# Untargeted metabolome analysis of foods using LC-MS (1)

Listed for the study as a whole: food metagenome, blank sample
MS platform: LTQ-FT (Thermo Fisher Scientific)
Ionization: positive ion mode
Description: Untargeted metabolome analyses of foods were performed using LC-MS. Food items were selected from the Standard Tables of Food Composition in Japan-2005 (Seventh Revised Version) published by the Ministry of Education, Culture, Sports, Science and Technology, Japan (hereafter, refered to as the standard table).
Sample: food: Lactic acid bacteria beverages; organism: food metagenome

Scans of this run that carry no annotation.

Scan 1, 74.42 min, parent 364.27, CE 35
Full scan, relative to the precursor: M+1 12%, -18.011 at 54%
(123.047,14),
(187.774,16),
(195.168,12),
(203.010,22),
(277.060,19),
(295.218,16),
(305.052,68),
(315.213,19),
(328.394,18),
(329.219,28),
(343.374,12),
(346.172,100),
(347.073,71),
(352.436,16)

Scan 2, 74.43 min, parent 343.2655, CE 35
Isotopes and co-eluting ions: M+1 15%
(307.319,5),
(325.266,100)

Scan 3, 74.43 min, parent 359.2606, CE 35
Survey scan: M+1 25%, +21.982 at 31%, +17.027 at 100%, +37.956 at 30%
(193.167,16),
(207.189,13),
(235.181,16),
(249.188,12),
(251.301,19),
(255.011,15),
(265.179,14),
(275.305,32),
(293.225,25),
(311.136,50),
(325.207,19),
(329.347,14),
(342.309,100),
(343.160,38)

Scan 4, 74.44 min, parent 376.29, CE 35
(249.306,10),
(260.138,19),
(262.934,11),
(265.191,15),
(272.237,22),
(281.131,10),
(297.067,20),
(308.997,30),
(316.142,12),
(326.696,14),
(340.341,12),
(341.256,68),
(358.266,74),
(359.244,100)

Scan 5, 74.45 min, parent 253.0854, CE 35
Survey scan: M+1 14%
(129.071,13),
(150.986,100),
(152.008,20),
(153.110,7),
(179.134,8),
(197.080,14),
(210.223,9),
(210.886,6),
(225.104,8),
(235.238,11),
(236.073,9),
(238.227,23),
(239.103,22),
(245.032,6)

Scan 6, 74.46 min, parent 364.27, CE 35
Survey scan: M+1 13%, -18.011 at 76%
(109.035,10),
(123.082,17),
(181.018,20),
(203.066,7),
(245.138,8),
(274.286,22),
(305.359,21),
(315.085,8),
(317.391,11),
(328.341,32),
(329.135,15),
(333.079,13),
(346.253,100),
(347.190,25)

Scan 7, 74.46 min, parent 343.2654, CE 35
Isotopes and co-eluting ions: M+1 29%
(325.281,100)

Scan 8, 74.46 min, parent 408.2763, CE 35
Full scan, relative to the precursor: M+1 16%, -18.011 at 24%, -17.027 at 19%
(252.100,14),
(264.968,37),
(271.167,15),
(333.194,22),
(337.233,19),
(339.281,17),
(341.245,25),
(349.274,11),
(367.144,15),
(372.668,35),
(376.954,11),
(390.200,100),
(391.215,52),
(399.279,12)

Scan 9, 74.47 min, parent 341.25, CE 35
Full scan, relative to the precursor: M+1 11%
(121.048,5),
(147.028,4),
(213.081,4),
(323.395,100)

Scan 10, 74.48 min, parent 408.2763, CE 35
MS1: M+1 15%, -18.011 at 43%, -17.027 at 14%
(186.986,8),
(265.241,11),
(297.189,6),
(318.263,12),
(323.180,17),
(337.368,10),
(341.365,30),
(348.352,7),
(355.279,31),
(359.239,12),
(372.972,12),
(390.399,100),
(391.328,10),
(399.483,6)

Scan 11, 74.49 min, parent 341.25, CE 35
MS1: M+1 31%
(247.162,4),
(323.354,100)

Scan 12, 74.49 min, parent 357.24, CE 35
(263.285,8),
(315.671,4),
(321.230,6),
(339.301,100)

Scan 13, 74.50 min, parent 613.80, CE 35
(221.135,75),
(253.166,24),
(351.044,29),
(429.268,29),
(433.838,34),
(451.409,41),
(465.004,44),
(542.912,25),
(577.063,28),
(594.355,100),
(595.213,85),
(596.418,67),
(604.139,60),
(605.903,72)

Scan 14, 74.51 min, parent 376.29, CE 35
(149.077,31),
(225.951,21),
(291.281,22),
(294.235,31),
(299.250,44),
(309.008,31),
(313.038,28),
(323.040,24),
(327.031,62),
(341.212,100),
(345.223,22),
(358.229,100),
(358.845,35),
(367.206,52)

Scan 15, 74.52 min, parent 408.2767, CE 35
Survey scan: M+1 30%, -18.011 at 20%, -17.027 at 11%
(179.121,19),
(201.098,29),
(203.185,20),
(253.135,26),
(255.190,17),
(279.280,26),
(301.367,34),
(323.353,31),
(354.983,33),
(356.220,39),
(367.169,35),
(373.154,33),
(389.800,30),
(390.425,100)

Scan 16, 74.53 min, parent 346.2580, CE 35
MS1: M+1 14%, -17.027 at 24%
(181.230,18),
(182.939,19),
(199.001,18),
(215.080,18),
(221.190,17),
(235.153,32),
(241.243,47),
(256.980,19),
(279.207,37),
(293.362,15),
(297.286,57),
(314.777,28),
(327.947,100),
(329.394,43)

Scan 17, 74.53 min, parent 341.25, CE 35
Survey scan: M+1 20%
(150.997,5),
(241.139,4),
(247.221,7),
(305.287,10),
(323.235,100)

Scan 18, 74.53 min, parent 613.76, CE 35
(263.097,29),
(297.971,32),
(349.386,26),
(353.288,46),
(391.319,74),
(401.369,34),
(439.384,46),
(464.079,32),
(483.304,38),
(550.504,39),
(554.514,50),
(559.066,57),
(577.530,35),
(595.553,100)

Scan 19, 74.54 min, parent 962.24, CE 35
(541.262,49),
(580.936,100),
(804.439,55),
(859.653,67),
(874.480,32)

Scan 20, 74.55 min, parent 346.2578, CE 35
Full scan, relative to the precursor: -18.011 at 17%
(211.126,13),
(225.224,13),
(227.273,22),
(241.083,21),
(261.324,14),
(275.232,100),
(290.238,14),
(293.294,69),
(297.274,14),
(300.358,19),
(314.935,14),
(327.039,21),
(328.189,87),
(329.169,23)

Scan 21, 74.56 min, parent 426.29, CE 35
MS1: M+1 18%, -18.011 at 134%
(143.083,6),
(185.204,5),
(217.995,5),
(239.286,7),
(308.668,6),
(350.860,15),
(357.126,5),
(366.371,7),
(368.359,5),
(380.465,11),
(395.888,7),
(399.255,20),
(408.394,100),
(409.142,8)

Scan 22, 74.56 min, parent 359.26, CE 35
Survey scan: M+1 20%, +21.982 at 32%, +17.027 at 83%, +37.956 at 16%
(251.176,5),
(253.286,3),
(310.307,4),
(313.389,4),
(323.169,6),
(341.284,100)

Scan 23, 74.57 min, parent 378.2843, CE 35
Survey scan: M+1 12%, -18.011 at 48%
(113.089,8),
(133.056,10),
(150.966,9),
(162.952,8),
(213.122,15),
(219.160,9),
(273.237,11),
(289.207,12),
(290.317,13),
(295.078,10),
(337.339,8),
(342.939,22),
(360.314,100),
(361.157,63)

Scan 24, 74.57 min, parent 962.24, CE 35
(401.110,59),
(444.935,36),
(920.427,100)

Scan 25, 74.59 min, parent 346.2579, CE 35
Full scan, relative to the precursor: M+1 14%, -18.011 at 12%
(185.047,23),
(209.226,20),
(240.980,34),
(251.133,23),
(252.768,22),
(256.075,18),
(275.175,91),
(279.260,36),
(293.305,92),
(297.110,50),
(311.021,63),
(315.105,39),
(328.245,100),
(329.085,89)

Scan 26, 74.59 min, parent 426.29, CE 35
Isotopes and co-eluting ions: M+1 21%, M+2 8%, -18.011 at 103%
(171.002,7),
(197.185,11),
(285.256,23),
(325.367,13),
(350.386,13),
(365.441,6),
(368.197,6),
(370.996,7),
(379.767,14),
(385.010,8),
(390.792,40),
(397.347,7),
(408.180,100),
(409.377,13)

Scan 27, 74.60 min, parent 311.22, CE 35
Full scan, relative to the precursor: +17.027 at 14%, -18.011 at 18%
(237.025,7),
(253.184,4),
(255.063,17),
(275.236,12),
(293.110,100)

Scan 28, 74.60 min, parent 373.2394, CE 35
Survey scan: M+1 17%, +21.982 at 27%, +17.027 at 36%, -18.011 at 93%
(186.974,6),
(203.157,4),
(223.741,4),
(243.091,11),
(253.198,6),
(261.128,7),
(279.303,9),
(281.310,10),
(285.140,9),
(311.356,7),
(327.404,14),
(337.419,9),
(355.277,100),
(356.033,20)

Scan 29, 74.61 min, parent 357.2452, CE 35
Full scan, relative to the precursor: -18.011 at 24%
(120.918,3),
(251.205,15),
(265.167,8),
(323.242,5),
(341.222,100)

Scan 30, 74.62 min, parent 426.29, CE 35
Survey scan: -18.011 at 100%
(125.111,5),
(187.195,12),
(307.093,15),
(310.207,35),
(315.231,10),
(326.165,11),
(349.780,42),
(372.455,8),
(381.178,9),
(407.789,100),
(409.027,19)

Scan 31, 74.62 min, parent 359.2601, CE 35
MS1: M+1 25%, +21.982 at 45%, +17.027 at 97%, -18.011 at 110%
(250.172,4),
(251.291,13),
(265.189,6),
(269.856,3),
(273.093,4),
(323.210,12),
(341.229,100)

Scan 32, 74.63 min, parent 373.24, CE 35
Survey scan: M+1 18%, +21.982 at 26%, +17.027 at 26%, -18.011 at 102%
(147.038,8),
(173.017,6),
(237.206,12),
(257.060,11),
(265.215,7),
(273.131,18),
(279.271,22),
(282.207,6),
(308.836,7),
(327.156,10),
(337.013,8),
(343.374,12),
(355.180,100),
(356.071,12)

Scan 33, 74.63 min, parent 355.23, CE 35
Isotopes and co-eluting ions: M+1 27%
(243.148,4),
(313.775,32),
(319.254,3),
(331.777,4),
(336.754,8),
(337.358,100)

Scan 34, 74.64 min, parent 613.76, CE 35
(325.375,39),
(361.085,40),
(513.556,33),
(515.309,16),
(519.020,15),
(523.174,25),
(530.841,17),
(535.161,24),
(539.686,14),
(553.285,27),
(572.878,21),
(577.698,37),
(595.509,100),
(596.404,23)

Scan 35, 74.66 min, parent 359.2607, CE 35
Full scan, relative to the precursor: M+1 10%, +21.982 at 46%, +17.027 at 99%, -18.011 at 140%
(179.042,16),
(194.983,12),
(201.001,11),
(223.069,14),
(233.210,12),
(235.005,25),
(241.228,11),
(251.138,12),
(275.160,54),
(311.052,10),
(324.932,42),
(329.105,24),
(342.389,100),
(343.184,41)

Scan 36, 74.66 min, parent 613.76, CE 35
(205.036,13),
(351.653,13),
(364.372,16),
(399.119,17),
(409.693,29),
(422.979,15),
(441.430,70),
(534.523,17),
(555.684,29),
(576.709,85),
(578.137,36),
(592.154,40),
(595.654,100),
(596.493,34)

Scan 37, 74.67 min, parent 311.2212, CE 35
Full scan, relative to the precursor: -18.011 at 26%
(237.131,10),
(255.119,13),
(275.178,7),
(293.138,100)

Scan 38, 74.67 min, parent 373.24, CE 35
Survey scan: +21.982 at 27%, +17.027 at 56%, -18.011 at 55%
(151.042,5),
(175.141,6),
(213.193,10),
(251.008,4),
(265.138,4),
(279.176,15),
(281.113,7),
(282.345,4),
(285.224,5),
(311.132,4),
(313.226,4),
(337.409,11),
(355.242,100),
(364.109,5)

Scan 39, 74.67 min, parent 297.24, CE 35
(156.818,5),
(165.133,4),
(167.144,6),
(184.934,3),
(211.010,13),
(225.053,9),
(243.166,42),
(253.282,3),
(260.959,6),
(279.201,100)

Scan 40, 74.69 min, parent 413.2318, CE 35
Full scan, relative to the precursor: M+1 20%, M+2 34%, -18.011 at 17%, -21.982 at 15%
(198.917,24),
(225.995,9),
(253.154,12),
(257.087,10),
(267.244,14),
(298.086,9),
(301.161,15),
(303.325,8),
(311.253,13),
(319.225,19),
(352.908,9),
(359.405,7),
(395.201,100),
(396.113,10)

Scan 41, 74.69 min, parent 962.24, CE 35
(475.051,100)

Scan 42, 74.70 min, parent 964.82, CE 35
(532.141,38),
(607.254,43),
(639.843,18),
(665.407,35),
(815.969,100),
(899.843,44),
(928.442,20)

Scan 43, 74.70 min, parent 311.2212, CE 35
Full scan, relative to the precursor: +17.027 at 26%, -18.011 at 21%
(237.090,10),
(253.059,4),
(255.107,13),
(275.246,11),
(293.247,100)

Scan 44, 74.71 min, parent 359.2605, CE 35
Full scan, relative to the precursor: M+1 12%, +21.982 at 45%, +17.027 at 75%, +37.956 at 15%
(140.896,9),
(235.206,18),
(251.167,7),
(252.195,7),
(270.188,8),
(275.177,28),
(293.259,18),
(311.148,21),
(325.315,17),
(328.985,8),
(341.354,21),
(342.370,100),
(343.247,27),
(351.956,9)

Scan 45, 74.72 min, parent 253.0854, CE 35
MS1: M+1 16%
(129.037,8),
(147.150,5),
(151.027,100),
(152.019,14),
(179.107,6),
(185.094,6),
(195.190,5),
(210.231,4),
(210.928,8),
(217.013,19),
(225.120,10),
(235.227,39),
(238.213,23),
(238.952,7)

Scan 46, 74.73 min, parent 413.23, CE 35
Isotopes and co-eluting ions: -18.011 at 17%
(209.125,9),
(241.085,14),
(257.136,13),
(269.295,18),
(271.027,9),
(285.087,12),
(291.165,12),
(301.293,8),
(313.058,10),
(353.258,11),
(355.135,8),
(377.336,14),
(395.261,100),
(396.301,9)

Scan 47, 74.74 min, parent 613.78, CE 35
(340.175,27),
(355.072,14),
(442.751,66),
(471.033,23),
(480.928,14),
(499.370,16),
(509.315,30),
(524.320,19),
(567.600,24),
(576.648,47),
(579.633,46),
(594.935,100),
(595.686,31),
(596.513,39)

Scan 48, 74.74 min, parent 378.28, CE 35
(155.024,11),
(183.009,15),
(201.105,13),
(217.019,29),
(239.050,10),
(287.881,31),
(288.967,12),
(293.754,19),
(332.051,8),
(343.044,23),
(347.098,26),
(347.877,12),
(360.165,86),
(361.200,100)

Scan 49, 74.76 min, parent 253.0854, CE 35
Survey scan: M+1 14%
(129.082,3),
(137.089,4),
(150.923,100),
(151.990,5),
(152.976,5),
(157.043,10),
(179.120,7),
(196.927,9),
(208.836,4),
(217.102,8),
(225.164,26),
(235.122,44),
(238.126,33),
(251.183,4)

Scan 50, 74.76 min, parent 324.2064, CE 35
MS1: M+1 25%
(268.175,100)

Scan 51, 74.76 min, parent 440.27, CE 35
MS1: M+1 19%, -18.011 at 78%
(147.053,25),
(201.206,8),
(265.185,24),
(335.333,13),
(341.185,10),
(351.185,14),
(353.304,12),
(356.922,32),
(390.731,17),
(404.438,13),
(405.144,10),
(408.989,10),
(422.166,100),
(430.762,18)

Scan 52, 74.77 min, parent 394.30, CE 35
(122.968,12),
(205.166,23),
(210.935,19),
(257.176,15),
(281.770,15),
(311.329,17),
(316.142,16),
(324.119,13),
(334.758,15),
(341.196,67),
(345.087,29),
(358.778,31),
(376.340,83),
(377.429,100)

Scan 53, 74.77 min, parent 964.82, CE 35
(581.441,11),
(863.987,25),
(890.586,27),
(901.674,100),
(919.939,25),
(928.185,13),
(947.429,26)

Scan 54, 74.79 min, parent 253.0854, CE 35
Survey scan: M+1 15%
(121.088,5),
(128.936,6),
(151.026,100),
(152.024,10),
(166.949,8),
(168.922,5),
(179.186,6),
(193.018,5),
(197.192,9),
(217.186,13),
(225.191,13),
(235.226,44),
(238.132,25),
(239.001,6)

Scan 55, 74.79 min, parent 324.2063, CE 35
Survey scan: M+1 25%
(268.241,100)

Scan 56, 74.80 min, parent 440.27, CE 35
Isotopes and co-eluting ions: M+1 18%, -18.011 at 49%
(152.970,13),
(184.974,8),
(221.158,9),
(229.052,9),
(297.170,11),
(350.183,13),
(383.811,9),
(386.471,13),
(387.208,15),
(404.484,35),
(405.277,29),
(422.316,100),
(423.200,13),
(430.721,19)

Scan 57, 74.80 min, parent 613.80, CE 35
(221.917,23),
(333.385,24),
(343.105,45),
(433.421,20),
(453.429,21),
(481.212,40),
(498.167,27),
(515.558,63),
(524.292,48),
(555.109,41),
(557.706,23),
(566.801,29),
(595.122,58),
(596.359,100)

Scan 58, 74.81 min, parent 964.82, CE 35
(419.325,51),
(640.924,17),
(760.159,100),
(936.021,8),
(946.792,10)

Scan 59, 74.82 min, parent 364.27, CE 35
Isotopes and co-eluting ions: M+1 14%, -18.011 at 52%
(165.042,7),
(177.189,10),
(193.191,8),
(219.215,11),
(263.866,9),
(277.074,10),
(305.085,46),
(315.071,9),
(322.932,12),
(328.158,8),
(328.963,7),
(346.145,100),
(347.155,64),
(355.152,8)

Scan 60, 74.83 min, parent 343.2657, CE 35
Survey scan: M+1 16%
(307.229,4),
(325.296,100)

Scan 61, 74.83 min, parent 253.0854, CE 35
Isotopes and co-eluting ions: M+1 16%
(129.161,17),
(150.994,100),
(151.863,59),
(182.953,16),
(194.199,14),
(195.113,18),
(212.061,17),
(218.979,12),
(225.019,22),
(226.163,22),
(235.260,62),
(236.261,23),
(237.217,23),
(239.138,21)

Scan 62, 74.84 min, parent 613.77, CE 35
(297.268,18),
(369.338,18),
(426.079,14),
(433.020,11),
(467.316,11),
(521.570,25),
(553.396,38),
(567.314,12),
(569.390,18),
(573.289,39),
(575.141,19),
(595.620,100),
(596.519,28),
(597.584,41)

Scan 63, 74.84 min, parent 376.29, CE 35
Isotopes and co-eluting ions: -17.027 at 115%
(147.025,13),
(175.000,8),
(222.820,13),
(245.209,9),
(256.258,10),
(276.159,10),
(291.183,15),
(327.046,33),
(334.690,7),
(341.148,100),
(344.965,34),
(358.244,42),
(358.971,59),
(367.373,15)

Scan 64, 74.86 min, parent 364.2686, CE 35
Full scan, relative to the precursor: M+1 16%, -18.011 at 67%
(127.035,16),
(140.951,11),
(154.887,19),
(191.161,8),
(249.184,11),
(259.243,8),
(273.868,8),
(277.288,7),
(305.233,39),
(315.060,8),
(328.661,11),
(334.936,14),
(346.209,68),
(347.132,100)

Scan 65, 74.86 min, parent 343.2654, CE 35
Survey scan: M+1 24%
(307.171,4),
(325.254,100)

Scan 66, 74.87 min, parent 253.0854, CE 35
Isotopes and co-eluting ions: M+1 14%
(129.035,9),
(150.896,100),
(151.986,45),
(179.094,6),
(189.197,6),
(194.131,17),
(218.217,9),
(225.073,8),
(226.185,6),
(234.189,5),
(235.133,16),
(236.116,28),
(238.188,18),
(239.198,6)

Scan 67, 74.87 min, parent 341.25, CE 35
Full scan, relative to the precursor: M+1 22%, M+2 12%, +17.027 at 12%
(247.247,4),
(305.227,3),
(323.263,100)

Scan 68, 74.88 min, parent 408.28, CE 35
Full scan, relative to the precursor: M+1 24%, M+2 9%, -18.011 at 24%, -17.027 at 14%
(185.073,25),
(243.291,17),
(290.307,15),
(298.270,18),
(337.159,44),
(341.321,17),
(348.199,20),
(355.158,58),
(359.110,40),
(362.272,41),
(372.430,88),
(373.189,71),
(389.855,100),
(399.849,31)

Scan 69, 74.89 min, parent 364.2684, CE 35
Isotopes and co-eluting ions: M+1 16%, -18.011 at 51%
(122.978,18),
(147.058,23),
(203.062,30),
(211.195,21),
(253.719,18),
(279.111,13),
(283.139,19),
(295.180,15),
(299.156,15),
(305.138,59),
(332.036,18),
(346.166,85),
(347.226,100),
(354.661,12)

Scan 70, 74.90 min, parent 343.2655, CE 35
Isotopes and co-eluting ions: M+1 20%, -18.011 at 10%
(325.257,100)

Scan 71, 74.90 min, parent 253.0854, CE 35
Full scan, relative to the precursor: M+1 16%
(102.881,7),
(119.851,6),
(151.012,100),
(152.005,13),
(178.991,10),
(180.035,6),
(194.208,19),
(207.130,22),
(210.029,9),
(235.067,19),
(236.126,31),
(238.184,9),
(239.081,15),
(240.280,9)

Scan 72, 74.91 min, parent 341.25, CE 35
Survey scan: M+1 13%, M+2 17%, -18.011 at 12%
(156.981,4),
(169.040,3),
(184.987,3),
(187.016,6),
(265.082,3),
(279.240,4),
(305.129,12),
(323.287,100)

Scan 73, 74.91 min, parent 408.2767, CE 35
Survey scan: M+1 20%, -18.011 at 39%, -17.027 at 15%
(161.187,14),
(241.235,16),
(257.207,32),
(260.115,10),
(261.225,11),
(317.793,11),
(337.238,33),
(341.145,46),
(342.370,11),
(346.405,10),
(355.287,29),
(359.237,25),
(390.437,100),
(391.261,25)

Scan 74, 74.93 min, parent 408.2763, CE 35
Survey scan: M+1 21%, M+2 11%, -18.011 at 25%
(169.156,21),
(226.961,32),
(236.113,28),
(287.208,36),
(309.266,42),
(322.997,27),
(337.236,54),
(341.220,69),
(354.950,100),
(370.720,22),
(372.791,33),
(380.108,39),
(389.732,26),
(391.373,20)

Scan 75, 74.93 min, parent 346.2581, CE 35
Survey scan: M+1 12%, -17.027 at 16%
(168.982,21),
(221.125,18),
(235.165,30),
(241.176,37),
(253.227,22),
(257.254,25),
(275.146,40),
(279.346,22),
(293.268,33),
(297.339,23),
(311.205,19),
(315.138,26),
(328.383,100),
(329.252,38)

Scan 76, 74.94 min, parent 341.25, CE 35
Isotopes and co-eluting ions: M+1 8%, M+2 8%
(247.205,4),
(295.177,4),
(305.213,6),
(323.262,100)

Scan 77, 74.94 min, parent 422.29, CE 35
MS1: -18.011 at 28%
(229.162,21),
(255.158,15),
(265.067,62),
(279.256,45),
(312.699,16),
(337.321,100),
(355.212,48),
(369.155,17),
(372.897,66),
(377.282,16),
(387.147,27),
(390.713,23),
(404.347,76),
(405.340,25)

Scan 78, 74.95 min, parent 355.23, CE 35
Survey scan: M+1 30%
(225.078,4),
(243.102,3),
(295.323,4),
(313.681,33),
(319.309,4),
(337.278,100)

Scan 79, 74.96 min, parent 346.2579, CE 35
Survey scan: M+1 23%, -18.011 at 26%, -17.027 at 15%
(183.062,15),
(185.100,14),
(221.206,13),
(239.219,21),
(251.263,33),
(253.249,26),
(275.131,30),
(279.260,21),
(293.306,54),
(311.000,21),
(315.115,16),
(327.674,42),
(328.332,100),
(329.196,27)

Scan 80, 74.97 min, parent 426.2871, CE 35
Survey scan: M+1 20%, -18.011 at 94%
(169.025,15),
(194.101,14),
(265.982,15),
(268.034,34),
(280.922,16),
(339.417,16),
(371.929,13),
(384.668,21),
(390.399,18),
(394.807,14),
(395.424,15),
(408.416,100),
(409.354,17),
(411.276,7)

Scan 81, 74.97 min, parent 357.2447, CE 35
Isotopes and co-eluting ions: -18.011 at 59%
(251.270,15),
(265.247,5),
(269.116,3),
(323.336,5),
(341.294,100)

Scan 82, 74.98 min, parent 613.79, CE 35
(251.198,16),
(327.161,18),
(356.340,30),
(440.269,46),
(442.402,16),
(457.092,16),
(480.952,18),
(553.241,45),
(554.088,37),
(577.323,40),
(586.822,28),
(595.214,100),
(596.448,21),
(603.949,38)

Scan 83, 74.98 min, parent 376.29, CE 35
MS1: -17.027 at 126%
(209.193,17),
(229.170,19),
(253.154,11),
(283.067,14),
(288.329,15),
(291.198,13),
(327.080,100),
(330.006,42),
(335.100,22),
(341.170,40),
(357.683,22),
(358.396,65),
(359.191,74),
(361.226,13)

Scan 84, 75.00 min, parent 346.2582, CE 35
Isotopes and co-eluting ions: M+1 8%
(211.100,18),
(223.023,22),
(225.121,16),
(235.283,24),
(267.281,11),
(275.271,27),
(279.351,17),
(283.141,12),
(293.204,68),
(296.942,19),
(310.349,15),
(315.069,24),
(328.244,100),
(329.133,21)

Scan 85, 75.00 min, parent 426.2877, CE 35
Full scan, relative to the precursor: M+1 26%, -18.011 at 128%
(160.844,14),
(163.189,9),
(225.061,7),
(238.973,7),
(313.002,8),
(365.244,8),
(366.273,9),
(382.949,8),
(385.072,24),
(390.270,26),
(391.028,11),
(395.362,11),
(408.099,100),
(409.064,21)

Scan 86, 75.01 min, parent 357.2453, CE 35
(251.289,20),
(265.115,9),
(323.056,4),
(341.324,100)

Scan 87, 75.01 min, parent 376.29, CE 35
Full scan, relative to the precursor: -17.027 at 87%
(151.019,9),
(154.948,8),
(170.829,10),
(199.125,16),
(209.174,18),
(220.155,9),
(246.999,11),
(268.996,10),
(291.289,19),
(309.227,26),
(313.371,16),
(327.036,13),
(341.216,73),
(358.802,100)

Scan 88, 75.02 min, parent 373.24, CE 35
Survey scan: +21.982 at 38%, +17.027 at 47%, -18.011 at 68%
(144.922,4),
(154.936,4),
(187.151,9),
(246.299,9),
(265.206,4),
(279.041,17),
(283.197,6),
(288.171,7),
(307.161,6),
(319.276,4),
(331.301,6),
(337.387,10),
(342.244,8),
(355.171,100)

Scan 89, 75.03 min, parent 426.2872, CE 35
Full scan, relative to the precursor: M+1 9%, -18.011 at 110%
(158.845,10),
(195.175,10),
(287.920,16),
(303.807,5),
(307.760,6),
(316.087,23),
(328.231,14),
(342.141,9),
(359.187,6),
(379.997,10),
(381.444,7),
(408.272,100),
(409.368,21),
(411.059,5)

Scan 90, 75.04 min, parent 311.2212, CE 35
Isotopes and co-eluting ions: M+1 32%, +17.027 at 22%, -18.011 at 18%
(197.141,3),
(211.162,4),
(247.237,3),
(251.098,4),
(270.156,3),
(275.163,22),
(293.235,100)

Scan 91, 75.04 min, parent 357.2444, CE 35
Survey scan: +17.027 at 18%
(177.104,4),
(251.245,18),
(265.150,5),
(299.135,4),
(309.150,3),
(323.294,10),
(328.049,5),
(341.233,100)
